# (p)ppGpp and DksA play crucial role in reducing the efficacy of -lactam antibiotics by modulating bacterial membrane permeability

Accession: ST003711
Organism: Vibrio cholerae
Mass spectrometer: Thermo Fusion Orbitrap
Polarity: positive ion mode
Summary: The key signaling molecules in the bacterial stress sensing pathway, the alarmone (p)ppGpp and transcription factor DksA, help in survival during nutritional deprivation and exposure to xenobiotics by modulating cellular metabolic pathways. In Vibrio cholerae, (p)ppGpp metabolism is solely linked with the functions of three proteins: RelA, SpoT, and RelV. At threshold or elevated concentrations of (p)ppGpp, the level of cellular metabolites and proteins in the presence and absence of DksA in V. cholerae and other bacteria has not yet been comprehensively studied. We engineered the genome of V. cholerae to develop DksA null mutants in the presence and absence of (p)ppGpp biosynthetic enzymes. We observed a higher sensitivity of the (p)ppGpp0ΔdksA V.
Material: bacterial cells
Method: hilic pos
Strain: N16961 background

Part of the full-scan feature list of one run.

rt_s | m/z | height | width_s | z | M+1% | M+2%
112 | 85.101 | 1.1e4 | 67 | - | - | -
112 | 300.326 | 8.1e3 | 19 | - | - | -
112 | 276.253 | 7.4e3 | 37 | - | - | -
112 | 167.082 | 7.1e3 | 14 | - | - | -
112 | 246.195 | 6.2e3 | 11 | - | - | -
114 | 376.342 | 1.4e4 | 14 | - | - | -
116 | 121.040 | 2.4e4 | 28 | - | - | -
116 | 113.035 | 1.2e4 | 18 | - | - | -
117 | 170.081 | 3.6e4 | 19 | - | - | -
117 | 305.976 | 2.3e4 | 35 | - | - | -
117 | 232.227 | 1.6e4 | 16 | - | - | -
117 | 303.979 | 1.5e4 | 35 | - | - | -
117 | 264.108 | 1.4e4 | 28 | - | - | -
117 | 714.029 | 1.2e4 | 35 | - | - | -
117 | 722.016 | 1.2e4 | 35 | - | - | -
117 | 484.019 | 9.9e3 | 21 | - | - | -
117 | 430.017 | 7.7e3 | 25 | - | - | -
117 | 517.990 | 6.8e3 | 14 | - | - | -
119 | 139.050 | 3.9e4 | 28 | - | - | -
119 | 356.983 | 2.3e4 | 35 | - | - | -
119 | 716.026 | 2.2e4 | 33 | - | - | -
119 | 161.092 | 1.9e4 | 18 | - | - | -
119 | 720.536 | 1.2e4 | 32 | - | - | -
119 | 144.066 | 1.1e4 | 21 | - | - | -
119 | 482.324 | 1.1e4 | 7 | - | - | -
119 | 494.324 | 9.6e3 | 11 | - | - | -
119 | 350.512 | 9.0e3 | 33 | - | - | -
119 | 452.045 | 8.4e3 | 23 | - | - | -
119 | 457.517 | 8.1e3 | 16 | - | - | -
119 | 615.528 | 7.7e3 | 32 | - | - | -
119 | 309.971 | 7.6e3 | 14 | - | - | -
119 | 627.990 | 6.7e3 | 21 | - | - | -
119 | 402.517 | 5.9e3 | 26 | - | - | -
121 | 563.524 | 4.7e4 | 32 | - | - | -
121 | 724.530 | 2.7e4 | 33 | - | - | -
121 | 720.019 | 2.0e4 | 35 | - | - | -
121 | 885.537 | 2.0e4 | 33 | - | - | -
121 | 978.084 | 1.5e4 | 25 | - | - | -
121 | 349.514 | 1.3e4 | 32 | - | - | -
121 | 348.311 | 1.1e4 | 16 | - | - | -
121 | 617.525 | 9.1e3 | 30 | - | - | -
121 | 815.079 | 9.0e3 | 21 | - | - | -
121 | 311.258 | 8.5e3 | 7 | - | - | -
121 | 680.993 | 7.0e3 | 32 | - | - | -
123 | 739.988 | 7.8e4 | 37 | - | - | -
123 | 877.069 | 4.3e4 | 25 | - | - | -
123 | 870.080 | 3.7e4 | 27 | - | - | -
123 | 565.521 | 2.7e4 | 28 | 1 | 57 | -
123 | 715.562 | 1.8e4 | 18 | 1 | 54 | -
123 | 421.549 | 1.7e4 | 19 | - | - | -
123 | 713.566 | 1.7e4 | 21 | - | - | -
123 | 560.528 | 1.6e4 | 30 | - | - | -
123 | 108.993 | 1.4e4 | 28 | - | - | -
123 | 518.265 | 1.1e4 | 12 | - | - | -
123 | 654.073 | 1.1e4 | 21 | - | - | -
123 | 482.022 | 9.9e3 | 26 | - | - | -
123 | 550.562 | 8.9e3 | 20 | - | - | -
123 | 236.038 | 6.7e3 | 18 | - | - | -
123 | 290.002 | 6.4e3 | 23 | - | - | -
125 | 720.054 | 3.7e4 | 25 | - | - | -
125 | 492.249 | 2.9e4 | 12 | - | - | -
125 | 741.984 | 2.5e4 | 37 | - | - | -
125 | 246.097 | 2.4e4 | 32 | - | - | -
125 | 884.538 | 2.2e4 | 33 | - | - | -
125 | 881.543 | 1.8e4 | 33 | - | - | -
125 | 490.233 | 1.6e4 | 18 | - | - | -
125 | 73.034 | 1.3e4 | 23 | - | - | -
125 | 519.987 | 9.4e3 | 33 | - | - | -
125 | 183.035 | 9.2e3 | 23 | - | - | -
125 | 375.017 | 6.9e3 | 26 | - | - | -
126 | 426.262 | 8.2e4 | 19 | - | - | -
126 | 722.533 | 2.6e4 | 33 | - | - | -
126 | 194.070 | 2.3e4 | 23 | - | - | -
126 | 873.575 | 1.6e4 | 21 | - | - | -
126 | 555.554 | 1.1e4 | 14 | - | - | -
126 | 469.560 | 1.0e4 | 23 | - | - | -
126 | 197.973 | 9.8e3 | 32 | - | - | -
126 | 825.064 | 8.6e3 | 21 | - | - | -
126 | 927.078 | 8.6e3 | 14 | - | - | -
126 | 429.019 | 8.2e3 | 21 | - | - | -
126 | 880.544 | 7.4e3 | 30 | - | - | -
126 | 578.562 | 7.0e3 | 12 | - | - | -
128 | 658.067 | 7.5e4 | 23 | - | - | -
128 | 389.057 | 6.2e4 | 21 | - | - | -
128 | 662.061 | 5.6e4 | 21 | - | - | -
128 | 230.047 | 5.5e4 | 23 | - | - | -
128 | 471.557 | 4.9e4 | 18 | - | - | -
128 | 495.063 | 4.6e4 | 21 | - | - | -
128 | 656.070 | 4.3e4 | 23 | - | - | -
128 | 564.522 | 4.1e4 | 33 | - | - | -
128 | 450.048 | 4.0e4 | 23 | - | - | -
128 | 561.527 | 3.4e4 | 33 | - | - | -
128 | 557.053 | 3.1e4 | 20 | - | - | -
128 | 723.532 | 2.9e4 | 33 | - | - | -
128 | 337.052 | 2.8e4 | 21 | - | - | -
128 | 341.045 | 2.7e4 | 21 | - | - | -
128 | 397.045 | 2.5e4 | 23 | - | - | -
128 | 878.068 | 2.5e4 | 23 | 1 | 56 | 34
128 | 726.527 | 1.8e4 | 33 | - | - | -
128 | 872.576 | 1.7e4 | 19 | - | - | -
128 | 286.044 | 1.4e4 | 19 | - | - | -
128 | 368.546 | 1.3e4 | 16 | - | - | -
128 | 526.557 | 1.2e4 | 19 | - | - | -
128 | 249.070 | 1.2e4 | 18 | - | - | -
128 | 192.175 | 1.1e4 | 16 | - | - | -
128 | 422.548 | 8.8e3 | 23 | - | - | -
128 | 343.042 | 7.3e3 | 9 | - | - | -
128 | 251.067 | 5.9e3 | 12 | - | - | -
128 | 289.237 | 5.7e3 | 18 | - | - | -
130 | 660.064 | 8.5e4 | 23 | - | - | -
130 | 395.048 | 8.2e4 | 20 | - | - | -
130 | 181.038 | 7.8e4 | 23 | - | - | -
130 | 871.078 | 7.3e4 | 20 | - | - | -
130 | 339.049 | 7.2e4 | 23 | - | - | -
130 | 232.044 | 6.8e4 | 25 | - | - | -
130 | 365.550 | 6.6e4 | 20 | - | - | -
130 | 366.549 | 5.9e4 | 18 | - | - | -
130 | 609.058 | 5.8e4 | 20 | 1 | 22 | 32
130 | 472.555 | 5.6e4 | 20 | - | - | -
130 | 503.051 | 5.4e4 | 21 | - | - | -
130 | 442.060 | 5.1e4 | 21 | 1 | 28 | -
130 | 364.552 | 5.1e4 | 20 | - | - | -
130 | 418.554 | 5.0e4 | 18 | - | - | -
130 | 603.066 | 4.8e4 | 23 | - | - | -
130 | 419.552 | 4.8e4 | 16 | - | - | -
130 | 88.064 | 4.4e4 | 21 | - | - | -
130 | 473.554 | 4.4e4 | 21 | - | - | -
130 | 392.052 | 4.4e4 | 16 | - | - | -
130 | 234.041 | 3.6e4 | 21 | - | - | -
130 | 417.555 | 3.6e4 | 18 | - | - | -
130 | 367.548 | 3.4e4 | 20 | - | - | -
130 | 420.551 | 3.3e4 | 18 | - | - | -
130 | 604.065 | 3.3e4 | 18 | - | - | -
130 | 71.037 | 3.1e4 | 23 | - | - | -
130 | 363.553 | 3.0e4 | 18 | - | - | -
130 | 549.065 | 3.0e4 | 20 | - | - | -
130 | 470.559 | 2.9e4 | 18 | - | - | -
130 | 553.557 | 2.8e4 | 18 | - | - | -
130 | 474.553 | 2.7e4 | 18 | - | - | -
130 | 821.070 | 2.4e4 | 20 | - | - | -
130 | 552.559 | 2.4e4 | 20 | - | - | -
130 | 819.074 | 2.3e4 | 27 | - | - | -
130 | 312.547 | 2.3e4 | 18 | - | - | -
130 | 394.049 | 2.2e4 | 18 | - | - | -
130 | 416.557 | 2.1e4 | 14 | - | - | -
130 | 882.542 | 2.1e4 | 28 | - | - | -
130 | 548.066 | 2.0e4 | 20 | - | - | -
130 | 886.536 | 1.9e4 | 33 | - | - | -
130 | 554.556 | 1.8e4 | 16 | - | - | -
130 | 712.567 | 1.8e4 | 16 | - | - | -
130 | 874.573 | 1.8e4 | 16 | - | - | -
130 | 869.081 | 1.7e4 | 21 | - | - | -
130 | 291.038 | 1.7e4 | 21 | - | - | -
130 | 875.572 | 1.7e4 | 23 | 1 | 60 | -
130 | 310.550 | 1.7e4 | 16 | - | - | -
130 | 475.551 | 1.6e4 | 16 | 1 | 50 | -
130 | 551.560 | 1.6e4 | 25 | - | - | -
130 | 313.546 | 1.4e4 | 18 | - | - | -
130 | 525.559 | 1.4e4 | 19 | - | - | -
130 | 390.055 | 1.4e4 | 16 | - | - | -
130 | 711.568 | 1.2e4 | 27 | - | - | -
130 | 288.041 | 1.2e4 | 16 | - | - | -
130 | 199.970 | 1.2e4 | 35 | - | - | -
130 | 524.560 | 1.1e4 | 18 | - | - | -
130 | 666.055 | 1.1e4 | 27 | - | - | -
130 | 411.983 | 1.0e4 | 33 | - | - | -
130 | 871.577 | 1.0e4 | 25 | - | - | -
130 | 413.980 | 9.4e3 | 28 | - | - | -
130 | 606.561 | 9.2e3 | 12 | - | - | -
130 | 616.527 | 9.2e3 | 30 | - | - | -
130 | 428.020 | 7.6e3 | 14 | - | - | -
130 | 377.014 | 7.3e3 | 14 | - | - | -
130 | 284.047 | 7.2e3 | 18 | - | - | -
130 | 567.518 | 6.4e3 | 30 | - | - | -
130 | 559.530 | 6.3e3 | 14 | - | - | -
130 | 314.544 | 5.8e3 | 12 | - | - | -
132 | 344.041 | 4.6e4 | 23 | - | - | -
132 | 664.058 | 2.9e4 | 23 | - | - | -
132 | 980.080 | 2.5e4 | 20 | 1 | 88 | 70
132 | 311.549 | 2.4e4 | 25 | - | - | -
132 | 196.067 | 2.4e4 | 23 | - | - | -
132 | 558.052 | 2.3e4 | 23 | - | - | -
132 | 505.048 | 2.1e4 | 21 | - | - | -
132 | 979.082 | 2.0e4 | 18 | - | - | -
132 | 90.061 | 1.9e4 | 19 | - | - | -
132 | 823.067 | 1.8e4 | 20 | - | - | -
132 | 817.077 | 1.8e4 | 18 | - | - | -
132 | 714.564 | 1.6e4 | 20 | - | - | -
132 | 348.515 | 1.3e4 | 32 | - | - | -
132 | 601.069 | 9.8e3 | 25 | - | - | -
132 | 579.561 | 7.6e3 | 11 | - | - | -
132 | 977.085 | 7.6e3 | 14 | - | - | -
132 | 403.515 | 7.4e3 | 12 | - | - | -
132 | 868.082 | 7.2e3 | 14 | - | - | -
132 | 485.018 | 6.9e3 | 21 | - | - | -
132 | 343.006 | 6.6e3 | 28 | - | - | -
133 | 562.525 | 4.5e4 | 32 | - | - | -
133 | 728.005 | 3.6e4 | 37 | - | - | -
133 | 718.022 | 2.5e4 | 37 | - | - | -
133 | 725.529 | 2.4e4 | 33 | - | - | -
133 | 362.974 | 2.2e4 | 39 | - | - | -
133 | 427.265 | 2.1e4 | 19 | - | - | -
133 | 307.974 | 2.0e4 | 28 | - | - | -
135 | 272.295 | 3.1e4 | 23 | - | - | -
135 | 127.050 | 1.4e4 | 14 | - | - | -
135 | 219.209 | 9.9e3 | 16 | - | - | -
135 | 84.045 | 7.9e3 | 19 | - | - | -
135 | 99.081 | 6.4e3 | 9 | - | - | -
135 | 625.994 | 6.3e3 | 18 | - | - | -
137 | 130.086 | 8.9e4 | 9 | - | - | -
137 | 752.929 | 8.4e4 | 7 | - | - | -
137 | 756.923 | 8.2e4 | 7 | - | - | -
137 | 416.215 | 8.1e4 | 9 | - | - | -
137 | 758.920 | 5.5e4 | 7 | - | - | -
137 | 750.932 | 3.8e4 | 7 | - | - | -
137 | 760.917 | 2.3e4 | 7 | - | - | -
137 | 398.131 | 1.7e4 | 16 | - | - | -
137 | 173.092 | 1.4e4 | 23 | - | - | -
137 | 664.492 | 1.4e4 | 33 | 1 | 47 | -
137 | 424.246 | 1.2e4 | 18 | - | - | -
137 | 102.055 | 1.0e4 | 9 | - | - | -
137 | 118.123 | 7.1e3 | 39 | - | - | -
137 | 70.065 | 6.8e3 | 11 | - | - | -
137 | 334.303 | 6.6e3 | 19 | - | - | -
139 | 775.855 | 7.7e4 | 7 | - | - | -
139 | 777.852 | 6.5e4 | 7 | - | - | -
139 | 773.858 | 6.0e4 | 7 | - | - | -
139 | 796.785 | 5.7e4 | 9 | - | - | -
139 | 798.782 | 5.0e4 | 9 | - | - | -
139 | 794.787 | 4.4e4 | 9 | - | - | -
139 | 460.269 | 4.3e4 | 7 | - | - | -
139 | 779.849 | 4.0e4 | 7 | - | - | -
139 | 817.714 | 3.9e4 | 9 | - | - | -
139 | 800.779 | 3.3e4 | 7 | - | - | -
139 | 360.202 | 3.3e4 | 11 | - | - | -
139 | 771.861 | 2.9e4 | 7 | - | - | -
139 | 840.640 | 2.8e4 | 9 | - | - | -
139 | 819.711 | 2.8e4 | 9 | - | - | -
139 | 792.790 | 2.6e4 | 5 | - | - | -
139 | 821.708 | 2.6e4 | 9 | - | - | -
139 | 780.811 | 2.1e4 | 5 | - | - | -
139 | 759.881 | 1.8e4 | 5 | - | - | -
139 | 781.846 | 1.8e4 | 5 | - | - | -
139 | 782.808 | 1.7e4 | 7 | - | - | -
139 | 802.776 | 1.6e4 | 7 | - | - | -
139 | 434.313 | 1.5e4 | 18 | - | - | -
139 | 778.813 | 1.4e4 | 7 | - | - | -
139 | 813.720 | 1.3e4 | 7 | - | - | -
139 | 297.217 | 1.2e4 | 21 | - | - | -
139 | 280.097 | 1.2e4 | 67 | - | - | -
139 | 242.284 | 1.2e4 | 9 | - | - | -
139 | 307.082 | 9.8e3 | 7 | - | - | -
139 | 159.113 | 8.0e3 | 49 | - | - | -
139 | 377.263 | 6.0e3 | 16 | - | - | -
139 | 537.166 | 6.0e3 | 12 | - | - | -
140 | 302.207 | 7.2e4 | 11 | 1 | 17 | -
140 | 114.894 | 6.5e4 | 19 | - | - | -
140 | 258.109 | 4.5e4 | 11 | - | - | -
140 | 125.036 | 3.6e4 | 9 | - | - | -
140 | 178.951 | 3.4e4 | 7 | - | - | -
140 | 119.060 | 2.9e4 | 9 | - | - | -
140 | 815.717 | 2.7e4 | 9 | - | - | -
140 | 116.891 | 2.7e4 | 32 | - | - | -
140 | 838.643 | 2.3e4 | 9 | - | - | -
140 | 302.064 | 2.3e4 | 7 | - | - | -
140 | 230.248 | 2.0e4 | 11 | - | - | -
140 | 216.159 | 2.0e4 | 25 | - | - | -
140 | 199.951 | 1.9e4 | 7 | - | - | -
140 | 836.646 | 1.9e4 | 9 | - | - | -
140 | 861.570 | 1.7e4 | 9 | - | - | -
140 | 859.573 | 1.6e4 | 7 | - | - | -
140 | 842.638 | 1.6e4 | 9 | - | - | -
140 | 235.119 | 1.5e4 | 14 | - | - | -
140 | 326.038 | 1.4e4 | 14 | - | - | -
140 | 170.854 | 1.4e4 | 11 | - | - | -
140 | 857.575 | 1.4e4 | 9 | - | - | -
140 | 863.567 | 1.3e4 | 7 | - | - | -
140 | 287.269 | 1.3e4 | 9 | - | - | -
140 | 143.082 | 1.2e4 | 12 | - | - | -
140 | 843.599 | 1.1e4 | 7 | - | - | -
140 | 193.108 | 1.1e4 | 14 | - | - | -
140 | 132.102 | 1.1e4 | 65 | - | - | -
140 | 354.285 | 9.4e3 | 74 | - | - | -
140 | 81.045 | 9.4e3 | 67 | - | - | -
140 | 96.045 | 8.8e3 | 7 | - | - | -
140 | 847.593 | 8.8e3 | 7 | - | - | -
140 | 252.181 | 8.2e3 | 53 | - | - | -
140 | 448.254 | 8.0e3 | 26 | - | - | -
140 | 721.506 | 7.9e3 | 9 | - | - | -
140 | 207.159 | 6.8e3 | 18 | - | - | -
140 | 256.263 | 6.4e3 | 28 | - | - | -
142 | 262.758 | 8.1e4 | 32 | - | - | -
142 | 336.691 | 7.1e4 | 30 | - | - | -
142 | 260.761 | 7.0e4 | 32 | - | - | -
142 | 282.120 | 6.9e4 | 21 | 1 | 15 | -
142 | 152.057 | 5.2e4 | 32 | - | - | -
142 | 320.717 | 4.5e4 | 32 | - | - | -
142 | 338.688 | 4.5e4 | 32 | - | - | -
142 | 186.828 | 4.0e4 | 12 | - | - | -
142 | 264.755 | 3.7e4 | 30 | - | - | -
142 | 410.623 | 3.3e4 | 11 | - | - | -
142 | 394.649 | 3.1e4 | 11 | - | - | -
142 | 412.621 | 2.8e4 | 21 | - | - | -
142 | 96.922 | 2.7e4 | 35 | - | - | -
142 | 396.647 | 2.6e4 | 12 | - | - | -
142 | 318.720 | 2.6e4 | 32 | - | - | -
142 | 188.825 | 2.6e4 | 12 | - | - | -
142 | 484.556 | 2.6e4 | 28 | - | - | -
142 | 322.714 | 2.4e4 | 34 | - | - | -
142 | 161.995 | 2.0e4 | 7 | - | - | -
142 | 472.577 | 2.0e4 | 28 | - | - | -
142 | 408.626 | 1.8e4 | 18 | - | - | -
142 | 340.686 | 1.7e4 | 30 | - | - | -
142 | 342.239 | 1.7e4 | 23 | - | - | -
142 | 261.037 | 1.7e4 | 11 | - | - | -
142 | 392.652 | 1.6e4 | 32 | - | - | -
142 | 124.052 | 1.6e4 | 7 | - | - | -
142 | 414.618 | 1.4e4 | 18 | - | - | -
142 | 452.608 | 1.4e4 | 30 | - | - | -
142 | 560.486 | 1.3e4 | 21 | - | - | -
142 | 882.499 | 1.3e4 | 9 | - | - | -
142 | 398.644 | 1.3e4 | 12 | - | - | -
142 | 880.503 | 1.1e4 | 7 | - | - | -
142 | 546.509 | 1.1e4 | 14 | - | - | -
142 | 340.163 | 1.0e4 | 11 | - | - | -
142 | 408.902 | 1.0e4 | 11 | - | - | -
142 | 98.919 | 1.0e4 | 42 | - | - | -
142 | 304.743 | 9.7e3 | 14 | - | - | -
142 | 878.505 | 9.3e3 | 9 | - | - | -
142 | 324.711 | 9.2e3 | 9 | - | - | -
142 | 558.489 | 8.8e3 | 23 | - | - | -
142 | 380.673 | 8.8e3 | 9 | - | - | -
142 | 187.126 | 8.8e3 | 19 | - | - | -
142 | 172.153 | 8.6e3 | 16 | - | - | -
142 | 172.851 | 8.4e3 | 7 | - | - | -
142 | 334.295 | 7.3e3 | 9 | - | - | -
142 | 889.452 | 6.4e3 | 7 | - | - | -
142 | 101.096 | 5.9e3 | 16 | - | - | -
144 | 326.378 | 7.9e4 | 9 | 1 | 22 | -
144 | 334.694 | 4.5e4 | 32 | - | - | -
144 | 365.069 | 4.2e4 | 28 | - | - | -
144 | 244.787 | 3.6e4 | 28 | - | - | -
144 | 366.064 | 2.1e4 | 30 | - | - | -
144 | 138.055 | 1.6e4 | 7 | - | - | -
144 | 327.107 | 1.5e4 | 28 | - | - | -
144 | 475.954 | 1.5e4 | 30 | - | - | -
144 | 248.781 | 1.4e4 | 32 | - | - | -
144 | 384.163 | 1.3e4 | 14 | - | - | -
144 | 818.360 | 1.1e4 | 28 | - | - | -
144 | 296.910 | 1.1e4 | 9 | - | - | -
144 | 587.861 | 1.0e4 | 18 | - | - | -
144 | 150.077 | 1.0e4 | 14 | - | - | -
144 | 266.753 | 9.5e3 | 26 | - | - | -
144 | 564.338 | 9.5e3 | 25 | - | - | -
144 | 482.559 | 8.5e3 | 26 | - | - | -
144 | 302.746 | 8.2e3 | 21 | - | - | -
144 | 184.181 | 6.6e3 | 19 | - | - | -
144 | 661.793 | 5.9e3 | 7 | - | - | -
146 | 437.998 | 3.8e4 | 30 | - | - | -
146 | 246.784 | 3.4e4 | 32 | - | - | -
146 | 486.553 | 2.2e4 | 32 | - | - | -
146 | 439.995 | 1.6e4 | 21 | - | - | -
146 | 422.024 | 1.2e4 | 26 | - | - | -
146 | 183.113 | 1.1e4 | 19 | - | - | -
146 | 505.184 | 1.1e4 | 23 | - | - | -
146 | 480.281 | 1.0e4 | 28 | - | - | -
146 | 410.900 | 9.4e3 | 9 | - | - | -
146 | 131.082 | 7.2e3 | 37 | - | - | -
146 | 370.174 | 7.2e3 | 11 | - | - | -
146 | 728.463 | 6.8e3 | 18 | - | - | -
146 | 283.033 | 6.7e3 | 16 | - | - | -
146 | 123.092 | 6.6e3 | 37 | - | - | -
146 | 302.233 | 6.0e3 | 21 | - | - | -
146 | 664.457 | 5.8e3 | 9 | - | - | -
147 | 218.175 | 5.1e4 | 21 | 1 | 16 | -
147 | 258.279 | 4.1e4 | 9 | - | - | -
147 | 367.238 | 3.0e4 | 182 | - | - | -
147 | 551.250 | 2.3e4 | 7 | - | - | -
147 | 165.051 | 2.1e4 | 44 | - | - | -
147 | 111.055 | 2.0e4 | 67 | - | - | -
147 | 248.222 | 2.0e4 | 11 | - | - | -
147 | 285.290 | 1.7e4 | 12 | - | - | -
147 | 461.273 | 1.5e4 | 9 | - | - | -
147 | 454.605 | 1.4e4 | 28 | - | - | -
147 | 430.244 | 1.2e4 | 14 | - | - | -
147 | 134.063 | 1.1e4 | 35 | - | - | -
147 | 684.203 | 9.1e3 | 25 | - | - | -
147 | 692.513 | 7.4e3 | 23 | - | - | -
147 | 314.217 | 7.0e3 | 9 | - | - | -
147 | 200.023 | 6.4e3 | 11 | - | - | -
149 | 196.984 | 7.0e4 | 19 | - | - | -
149 | 295.066 | 6.6e4 | 18 | 1 | 9 | -
149 | 340.991 | 6.6e4 | 23 | - | - | -
149 | 214.253 | 2.9e4 | 9 | - | - | -
149 | 137.473 | 2.6e4 | 7 | - | - | -
149 | 380.331 | 2.6e4 | 7 | - | - | -
149 | 222.977 | 2.6e4 | 12 | - | - | -
149 | 136.620 | 2.6e4 | 9 | - | - | -
149 | 136.022 | 2.2e4 | 347 | - | - | -
149 | 414.924 | 1.9e4 | 23 | - | - | -
